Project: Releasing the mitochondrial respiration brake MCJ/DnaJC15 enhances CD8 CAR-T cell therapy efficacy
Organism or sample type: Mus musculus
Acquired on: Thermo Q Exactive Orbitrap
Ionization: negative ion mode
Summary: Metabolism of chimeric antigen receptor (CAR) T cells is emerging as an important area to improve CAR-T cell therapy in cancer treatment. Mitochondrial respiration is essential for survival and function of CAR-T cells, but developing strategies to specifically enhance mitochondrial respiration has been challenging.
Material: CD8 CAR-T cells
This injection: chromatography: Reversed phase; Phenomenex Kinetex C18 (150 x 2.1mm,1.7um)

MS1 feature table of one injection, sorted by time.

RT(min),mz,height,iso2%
2.45,813.512,1.4e5,-
2.45,323.172,1.4e5,-
2.45,403.138,9.9e4,-
2.45,685.482,9.6e4,-
2.45,279.164,9.4e4,-
2.45,213.077,7.0e4,-
2.45,112.955,6.7e4,-
2.45,734.534,6.2e4,-
2.45,441.304,6.0e4,-
2.45,653.386,5.9e4,-
2.45,285.207,5.6e4,-
2.45,595.371,5.4e4,-
2.46,533.352,3.2e5,-
2.46,337.187,2.0e5,-
2.46,516.391,1.9e5,-
2.46,301.166,1.3e5,-
2.46,381.260,1.1e5,-
2.46,758.579,1.0e5,-
2.46,915.543,8.8e4,-
2.46,97.981,8.1e4,-
2.46,727.548,8.1e4,-
2.46,367.161,7.3e4,-
2.46,512.290,6.1e4,-
2.46,367.271,1.6e5,-
2.46,333.220,1.4e5,-
2.46,264.161,9.6e4,-
2.46,143.035,8.9e4,-
2.46,736.529,8.0e4,-
2.46,158.912,7.7e4,-
2.46,116.035,6.2e4,-
2.47,201.077,1.3e5,-
2.47,213.015,9.0e4,-
2.47,249.150,8.8e4,-
2.47,607.443,6.7e4,-
2.47,375.277,2.6e5,-
2.47,126.905,1.5e5,-
2.47,93.824,1.3e5,-
2.47,404.362,1.1e5,-
2.47,185.118,1.1e5,-
2.47,425.327,1.0e5,-
2.47,249.078,9.4e4,-
2.47,227.129,8.0e4,-
2.47,817.580,7.9e4,-
2.47,531.461,7.1e4,-
2.47,803.564,6.2e4,-
2.47,132.868,6.0e4,-
2.47,98.949,4.6e5,-
2.47,673.563,2.7e5,-
2.47,506.378,2.0e5,-
2.47,327.180,1.1e5,-
2.47,299.150,1.0e5,-
2.47,585.352,9.4e4,-
2.47,459.351,9.2e4,-
2.47,339.327,8.9e4,-
2.47,223.134,8.4e4,-
2.47,394.299,6.5e4,-
2.48,627.539,2.2e5,-
2.48,819.500,2.0e5,-
2.48,159.066,1.7e5,-
2.48,677.550,1.0e5,-
2.48,461.349,8.3e4,-
2.48,624.352,7.6e4,-
2.48,907.533,6.3e4,-
2.48,467.303,6.2e4,-
2.48,97.579,6.2e4,-
2.48,587.339,4.6e5,-
2.48,97.328,2.6e5,-
2.48,375.308,2.2e5,-
2.48,611.384,2.0e5,-
2.48,534.354,1.6e5,-
2.48,449.364,1.5e5,-
2.48,923.532,1.4e5,-
2.48,263.165,8.6e4,-
2.48,273.098,8.2e4,-
2.48,452.294,8.2e4,-
2.48,227.015,8.1e4,-
2.48,263.129,7.8e4,-
2.48,167.071,6.8e4,-
2.48,243.160,6.1e4,-
2.49,613.560,4.9e5,-
2.49,474.388,2.0e5,-
2.49,339.236,9.4e4,-
2.49,734.534,6.8e4,-
2.49,767.542,6.3e4,-
2.49,160.038,6.0e4,-
2.49,161.046,9.4e4,-
2.50,127.948,1.1e5,-
2.50,270.215,8.3e4,-
2.50,213.113,7.8e4,-
2.50,417.172,7.1e4,-
2.50,269.249,6.1e4,-
2.50,571.326,5.7e4,-
2.50,400.279,1.7e5,-
2.50,468.281,1.0e5,-
2.50,839.527,9.3e4,-
2.50,132.868,7.6e4,-
2.50,501.398,6.6e4,-
2.51,299.202,2.3e5,-
2.51,629.497,1.8e5,-
2.51,115.004,1.2e5,-
2.51,212.999,1.1e5,-
2.51,239.129,9.8e4,-
2.51,227.129,9.1e4,-
2.51,169.051,8.9e4,-
2.51,381.195,8.4e4,-
2.51,249.153,8.0e4,-
2.51,155.035,7.8e4,-
2.51,82.041,7.3e4,-
2.51,93.824,1.1e5,-
2.51,538.377,9.2e4,-
2.51,226.189,8.0e4,-
2.51,408.269,6.7e4,-
2.51,369.301,5.2e5,-
2.51,441.263,3.7e5,-
2.51,730.574,1.6e5,-
2.51,889.581,1.2e5,-
2.51,389.335,1.2e5,-
2.51,831.523,1.0e5,-
2.51,281.139,1.0e5,-
2.51,685.481,9.7e4,-
2.51,881.515,8.9e4,-
2.51,369.267,8.9e4,-
2.51,207.105,8.9e4,-
2.51,522.391,8.5e4,-
2.51,308.198,7.2e4,-
2.51,347.262,6.4e4,-
2.51,111.045,5.9e4,-
2.52,124.007,8.5e4,-
2.52,723.516,7.9e4,-
2.52,183.066,7.7e4,-
2.52,297.134,7.1e4,-
2.52,525.201,6.6e4,-
2.52,199.061,6.1e4,-
2.52,137.987,5.6e4,-
2.52,555.481,1.8e5,-
2.52,435.252,1.5e5,-
2.53,225.186,4.5e5,-
2.53,729.571,3.1e5,-
2.53,589.336,2.1e5,-
2.53,709.526,1.5e5,-
2.53,451.325,1.3e5,-
2.53,370.304,1.3e5,-
2.53,387.294,9.7e4,-
2.53,773.534,8.2e4,-
2.53,377.273,8.2e4,-
2.53,615.361,7.7e4,-
2.53,837.511,7.5e4,-
2.53,747.566,6.9e4,-
2.53,231.087,6.4e4,-
2.53,559.337,6.4e4,-
2.53,73.029,5.8e4,-
2.53,611.329,5.5e4,-
2.53,804.575,1.1e5,-
2.53,513.365,1.0e5,-
2.53,151.040,8.5e4,-
2.53,145.087,6.9e4,-
2.53,165.056,6.6e4,-
2.54,389.341,1.0e5,-
2.54,261.985,9.0e4,-
2.54,229.144,6.4e4,-
2.55,445.369,4.5e5,-
2.55,375.309,2.3e5,-
2.55,695.510,1.1e5,-
2.55,495.300,7.0e4,-
2.55,343.177,5.6e4,-
2.55,481.346,1.4e5,-
2.55,497.093,1.2e5,-
2.55,267.144,1.0e5,-
2.55,201.113,1.0e5,-
2.55,601.524,1.0e5,-
2.55,193.123,8.9e4,-
2.55,307.205,8.7e4,-
2.55,431.320,7.8e4,-
2.55,160.937,7.6e4,-
2.55,277.144,7.3e4,-
2.55,830.591,7.2e4,-
2.55,241.145,6.1e4,-
2.55,906.534,5.9e4,-
2.55,666.400,5.5e4,-
2.56,103.040,1.7e5,-
2.56,129.019,1.5e5,-
2.56,700.529,1.0e5,-
2.56,811.496,9.5e4,-
2.56,886.552,9.5e4,-
2.56,590.339,9.4e4,-
2.56,292.203,9.0e4,-
2.56,445.336,8.7e4,-
2.56,245.103,6.6e4,-
2.56,802.504,6.3e4,-
2.56,178.067,2.4e5,-
2.56,375.280,2.0e5,-
2.56,83.025,2.0e5,-
2.56,240.059,1.3e5,-
2.56,687.578,1.2e5,-
2.56,539.326,1.1e5,-
2.56,515.282,1.0e5,-
2.56,181.051,8.5e4,-
2.56,207.012,8.5e4,-
2.56,624.352,7.5e4,-
2.56,742.539,7.2e4,-
2.56,920.551,6.7e4,-
2.56,403.252,6.1e4,-
2.56,197.118,6.1e4,-
2.56,653.387,5.7e4,-
2.56,223.028,2.6e5,-
2.56,443.260,1.5e5,-
2.56,405.286,8.0e4,-
2.56,424.274,7.8e4,-
2.56,160.937,7.5e4,-
2.56,834.529,7.0e4,-
2.57,372.294,3.4e5,-
2.57,588.342,2.0e5,-
2.57,236.971,1.2e5,-
2.57,173.118,9.2e4,-
2.57,138.020,6.9e4,-
2.57,820.512,6.6e4,-
2.57,330.292,1.7e5,-
2.57,217.854,8.3e4,-
2.57,369.267,8.1e4,-
2.58,543.482,4.2e5,-
2.58,390.295,7.1e4,-
2.58,199.061,6.9e4,-
2.58,906.565,6.7e4,-
2.58,234.976,2.1e5,-
2.58,160.911,8.4e4,-
2.58,393.312,7.8e4,-
2.59,628.339,7.8e4,-
2.59,237.091,7.0e4,-
2.59,311.163,5.8e4,-
2.59,392.284,1.6e5,-
2.59,167.071,7.1e4,-
2.59,487.419,6.1e4,-
2.60,171.066,9.1e4,-
2.60,375.268,7.7e4,-
2.60,628.542,7.3e4,-
2.60,242.176,7.1e4,-
2.60,389.295,5.9e5,-
2.60,593.373,5.1e5,-
2.60,339.290,4.5e5,-
2.60,180.034,2.9e5,-
2.60,187.061,1.2e5,-
2.60,79.957,1.0e5,-
2.60,742.539,9.7e4,-
2.60,624.352,9.4e4,-
2.60,585.351,8.9e4,-
2.60,595.370,8.2e4,-
2.60,792.483,7.6e4,-
2.60,425.364,7.5e4,-
2.60,915.543,6.1e4,-
2.60,452.295,6.1e4,-
2.60,598.371,5.5e4,-
2.60,97.328,2.3e5,-
2.60,99.926,2.3e5,-
2.60,375.307,2.1e5,-
2.60,173.046,1.9e5,-
2.60,249.078,1.1e5,-
2.60,571.326,1.0e5,-
2.60,785.670,9.8e4,-
2.60,808.550,9.5e4,-
2.60,466.310,8.8e4,-
2.60,759.501,8.8e4,-
2.60,451.325,8.3e4,-
2.60,559.337,6.5e4,-
2.60,569.283,6.4e4,-
2.60,255.197,6.1e4,-
2.60,164.035,5.9e4,-
2.60,828.503,5.8e4,-
2.61,82.954,3.7e5,-
2.61,383.317,1.5e5,-
2.61,469.283,9.2e4,-
2.61,431.320,8.1e4,-
2.61,907.533,7.2e4,-
2.61,570.331,6.9e4,-
2.61,97.066,6.5e4,-
2.61,492.346,5.7e4,-
2.61,535.403,2.9e5,-
2.61,375.309,2.2e5,-
2.61,525.201,8.4e4,-
2.61,143.035,7.3e4,-
2.61,912.501,7.2e4,-
2.61,365.280,7.2e4,-
2.61,803.564,6.7e4,-
2.61,321.174,6.4e4,-
2.61,273.134,6.2e4,-
2.61,223.134,5.8e4,-
2.61,271.119,5.6e4,-
2.62,429.214,9.8e4,-
2.62,761.581,9.7e4,-
2.62,151.040,8.7e4,-
2.62,183.066,8.1e4,-
2.62,342.273,6.1e4,-
2.62,87.009,4.9e5,-
2.62,327.233,9.1e4,-
2.62,217.108,8.8e4,-
2.62,283.228,8.3e4,-
2.62,229.108,6.2e4,-
2.62,95.976,5.5e4,-
2.63,185.075,2.6e5,-
2.63,375.314,1.1e5,-
2.63,564.331,1.0e5,-
2.63,139.040,9.5e4,-
2.63,538.377,8.6e4,-
2.63,229.145,8.3e4,-
2.63,265.145,7.9e4,-
2.63,240.077,6.9e4,-
2.63,653.387,6.4e4,-
2.63,159.030,6.1e4,-
2.63,569.497,1.2e5,-
2.63,807.501,9.2e4,-
2.63,830.592,7.0e4,-
2.64,137.024,8.4e4,-
2.64,725.532,7.1e4,-
2.64,163.040,6.6e4,-
2.64,394.299,6.0e4,-
2.64,239.202,2.6e5,-
2.64,97.328,2.2e5,-
2.64,535.413,2.2e5,-
2.64,98.025,9.1e4,-
2.64,365.250,9.0e4,-
2.64,158.082,7.4e4,-
2.64,814.523,6.2e4,-
2.64,147.066,5.8e4,-
2.65,375.277,2.4e5,-
2.65,614.563,2.1e5,-
2.65,249.153,1.0e5,-
2.65,837.512,8.7e4,-
2.65,628.339,8.3e4,-
2.65,390.294,8.0e4,-
2.65,821.647,7.6e4,-
2.65,889.581,7.4e4,-
2.65,616.361,6.5e4,-
2.65,187.134,6.5e4,-
2.65,223.134,6.3e4,-
2.65,341.180,5.4e4,-
2.65,341.270,2.2e5,-
2.65,189.113,2.1e5,-
2.65,192.083,1.8e5,-
2.65,831.522,8.7e4,-
2.65,387.294,8.2e4,-
2.65,160.937,7.7e4,-
2.65,277.145,6.8e4,-
2.65,763.158,6.4e4,-
2.65,828.503,6.4e4,-
2.65,759.501,5.9e4,-
2.65,128.035,2.6e5,-
2.65,742.539,1.2e5,-
2.65,590.338,8.1e4,-
2.65,369.267,7.8e4,-
2.65,227.165,6.1e4,-
2.65,239.092,5.9e4,-
2.65,664.383,5.8e4,-
2.66,79.030,1.0e5,-
2.66,517.394,8.2e4,-
2.66,325.079,6.3e4,-
2.66,585.362,6.2e4,-
2.67,241.217,3.6e5,-
2.67,375.309,1.8e5,-
2.67,236.096,1.7e5,-
2.67,143.071,1.4e5,-
2.67,207.106,1.1e5,-
2.67,183.103,9.4e4,-
2.67,124.007,8.7e4,-
2.67,245.103,8.3e4,-
2.67,283.068,6.2e4,-
2.67,615.360,6.1e4,-
2.67,73.030,5.7e4,-
2.67,429.214,5.8e4,-
2.67,213.113,5.7e4,-
2.68,572.516,7.2e4,-
2.68,294.135,1.2e5,-
2.68,803.564,7.5e4,-
2.68,327.254,6.9e4,-
2.68,263.129,5.8e4,-
2.69,594.376,2.3e5,-
2.69,309.174,1.6e5,-
2.69,93.824,1.1e5,-
2.69,353.306,8.5e4,-
2.69,817.579,7.6e4,-
2.69,761.159,7.2e4,-
2.69,475.382,6.3e4,-
2.69,729.625,5.5e4,-
2.69,313.129,5.9e4,-
2.69,521.387,1.8e5,-
2.69,273.134,6.3e4,-
2.69,78.986,6.2e4,-
2.69,930.570,5.8e4,-
2.70,255.088,2.0e5,-
2.70,300.263,9.1e4,-
2.70,419.320,8.5e4,-
2.70,792.481,7.9e4,-
2.70,97.066,6.2e4,-
2.70,461.349,6.1e4,-
2.70,802.503,6.0e4,-
2.70,615.566,5.9e4,-
2.70,473.385,5.9e5,-
2.70,326.188,3.4e5,-
2.70,375.307,2.2e5,-
2.70,278.188,1.3e5,-
2.70,207.105,1.2e5,-
2.70,820.513,9.1e4,-
